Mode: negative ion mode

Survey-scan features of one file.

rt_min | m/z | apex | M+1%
0.14 | 158.893 | 3.7e1 | -
0.17 | 246.935 | 3.5e1 | -
0.19 | 308.787 | 2.6e1 | -
0.22 | 250.944 | 3.9e1 | -
0.26 | 306.784 | 2.2e1 | -
0.27 | 248.943 | 3.6e1 | -
0.27 | 303.784 | 1.9e1 | -
0.31 | 305.788 | 2.5e1 | -
0.32 | 159.896 | 5.1e1 | -
0.34 | 248.939 | 3.2e1 | -
0.36 | 305.783 | 1.8e1 | -
0.44 | 307.788 | 2.2e1 | -
0.46 | 159.893 | 5.8e1 | -
0.56 | 246.937 | 3.4e1 | -
0.56 | 304.789 | 2.8e1 | -
0.61 | 306.784 | 2.9e1 | -
0.65 | 302.788 | 2.1e1 | -
0.73 | 548.853 | 1.2e3 | -
0.73 | 418.894 | 1.0e3 | 26
0.73 | 402.917 | 8.6e2 | 34
0.73 | 532.876 | 8.2e2 | 39
0.73 | 678.811 | 8.1e2 | 26
0.73 | 564.830 | 7.6e2 | -
0.73 | 662.835 | 5.5e2 | -
0.73 | 792.795 | 5.1e2 | -
0.73 | 694.788 | 4.8e2 | -
0.73 | 516.899 | 3.8e2 | -
0.73 | 938.729 | 3.7e2 | -
0.73 | 824.746 | 3.6e2 | -
0.73 | 550.854 | 3.1e2 | -
0.73 | 664.832 | 2.3e2 | -
0.73 | 646.857 | 2.1e2 | 54
0.73 | 906.773 | 2.0e2 | -
0.73 | 1296.651 | 1.7e2 | -
0.73 | 552.846 | 1.4e2 | -
0.73 | 942.724 | 8.8e1 | -
0.73 | 568.824 | 8.6e1 | -
0.73 | 890.793 | 8.5e1 | -
0.73 | 1329.599 | 7.6e1 | -
0.73 | 925.760 | 7.2e1 | -
0.73 | 1153.714 | 5.9e1 | -
0.73 | 1176.679 | 5.7e1 | -
0.73 | 114.989 | 5.3e1 | -
0.75 | 272.957 | 1.3e3 | -
0.75 | 304.912 | 9.9e2 | -
0.75 | 434.872 | 9.0e2 | 12
0.75 | 274.959 | 5.5e2 | -
0.75 | 273.962 | 4.9e2 | -
0.75 | 290.939 | 3.0e2 | -
0.75 | 146.961 | 2.2e2 | -
0.75 | 308.911 | 8.6e1 | -
0.75 | 118.966 | 5.9e1 | -
0.77 | 174.954 | 4.9e2 | -
0.77 | 158.978 | 3.8e2 | -
0.87 | 165.040 | 4.4e1 | -
0.90 | 565.049 | 2.9e2 | 19
0.90 | 225.927 | 1.8e2 | -
0.90 | 243.900 | 1.3e2 | -
0.90 | 603.002 | 8.9e1 | -
0.90 | 535.040 | 3.1e1 | -
0.92 | 257.892 | 8.3e1 | -
0.94 | 538.994 | 8.0e1 | -
0.95 | 438.044 | 1.4e3 | -
0.95 | 437.052 | 1.4e3 | -
0.95 | 341.108 | 5.7e2 | -
0.95 | 899.034 | 2.2e2 | -
0.97 | 911.049 | 8.3e2 | 34
0.97 | 608.018 | 3.8e2 | 23
0.97 | 115.003 | 3.2e2 | -
0.97 | 873.092 | 2.3e2 | -
0.97 | 372.045 | 1.2e2 | -
0.97 | 571.970 | 1.2e2 | -
0.97 | 1083.026 | 7.6e1 | -
0.97 | 1100.995 | 6.7e1 | -
0.97 | 133.300 | 4.8e1 | -
0.97 | 436.269 | 3.3e1 | -
0.99 | 436.034 | 3.2e3 | -
0.99 | 133.012 | 5.6e2 | 8
0.99 | 799.952 | 5.7e1 | -
0.99 | 735.901 | 4.2e1 | -
0.99 | 437.837 | 4.1e1 | -
1.00 | 625.984 | 2.2e2 | 23
1.00 | 562.922 | 2.4e1 | -
1.00 | 565.942 | 2.3e1 | -
1.02 | 660.937 | 3.0e1 | -
1.02 | 611.971 | 3.0e1 | -
1.02 | 1102.001 | 2.3e1 | -
1.02 | 726.924 | 2.0e1 | -
1.04 | 213.905 | 5.2e1 | -
1.04 | 611.991 | 4.0e1 | -
1.04 | 394.914 | 3.1e1 | -
1.05 | 627.979 | 1.2e2 | -
1.05 | 618.980 | 3.4e1 | -
1.05 | 346.941 | 3.1e1 | -
1.05 | 404.788 | 2.8e1 | -
1.05 | 752.861 | 2.6e1 | -
1.05 | 324.951 | 2.6e1 | -
1.07 | 563.917 | 4.6e1 | -
1.07 | 403.786 | 3.6e1 | -
1.07 | 391.917 | 2.4e1 | -
